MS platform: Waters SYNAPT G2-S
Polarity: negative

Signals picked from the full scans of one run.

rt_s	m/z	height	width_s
23	533.826	3.7e2	24
43	154.061	1.6e3	22
51	163.060	1.2e3	17
51	127.051	1.2e3	17
55	254.855	1.1e3	25
55	206.974	5.0e2	28
60	190.964	1.8e3	15
60	253.918	1.4e3	17
60	194.959	1.1e3	32
60	474.876	1.0e3	17
60	168.889	9.8e2	17
60	682.873	6.4e2	29
63	199.940	1.4e3	20
63	213.000	1.3e3	20
63	270.955	9.7e2	15
63	292.956	9.6e2	20
63	370.901	7.9e2	25
63	289.933	7.5e2	15
63	180.912	6.3e2	40
63	279.904	4.0e2	25
63	417.942	3.7e2	25
67	280.987	1.6e3	20
67	359.051	1.3e3	17
67	248.966	1.2e3	28
67	202.071	9.8e2	25
67	365.007	9.8e2	20
67	590.914	4.1e2	17
71	284.989	1.8e3	17
71	108.020	1.5e3	20
71	329.003	1.4e3	17
71	253.080	1.2e3	17
71	409.038	7.4e2	20
71	157.014	5.6e2	28
71	418.981	5.0e2	35
71	322.065	4.9e2	17
75	218.048	9.4e2	28
75	258.990	2.3e2	28
80	418.104	1.4e3	17
80	421.002	8.9e2	28
80	281.027	8.1e2	37
80	257.076	8.1e2	17
80	308.082	6.7e2	17
80	267.013	5.1e2	28
83	296.926	1.5e3	21
83	366.134	1.1e3	20
83	186.928	8.6e2	40
83	172.061	8.2e2	24
83	123.008	8.1e2	24
83	245.091	7.7e2	20
83	458.031	7.4e2	20
83	117.929	2.5e2	17
88	289.053	1.3e3	20
88	229.067	9.8e2	15
88	267.071	8.4e2	15
88	146.024	7.1e2	15
88	338.941	5.7e2	15
88	352.110	4.1e2	15
88	121.029	3.6e2	20
91	174.955	1.6e3	28
91	103.040	1.5e3	20
91	406.070	1.4e3	20
91	122.061	7.2e2	25
91	323.035	6.2e2	37
91	248.958	3.8e2	20
95	190.011	7.4e2	24
95	112.985	7.2e2	28
95	369.038	6.1e2	24
95	239.901	5.6e2	25
95	356.086	4.7e2	23
100	439.010	1.6e3	12
100	194.047	9.3e2	12
100	145.930	7.7e2	37
100	409.026	4.7e2	23
103	234.990	1.1e3	41
108	213.086	1.1e3	17
111	175.060	1.3e3	13
111	349.019	8.0e2	17
116	293.030	1.4e3	24
116	405.097	1.3e3	16
116	169.049	1.2e3	38
120	415.082	1.7e3	16
120	233.101	1.6e3	21
120	441.096	1.1e3	53
120	103.003	1.0e3	78
120	157.013	7.7e2	63
124	209.043	1.7e3	33
124	403.118	1.7e3	29
124	457.128	1.6e3	41
124	321.024	1.4e3	24
124	405.133	1.3e3	21
124	221.044	1.3e3	45
124	241.070	1.2e3	53
124	201.075	1.1e3	33
124	445.125	1.1e3	41
128	195.028	1.6e3	26
128	497.117	1.6e3	41
132	485.121	1.7e3	45
132	417.170	1.6e3	46
132	513.114	1.4e3	17
132	370.109	1.3e3	53
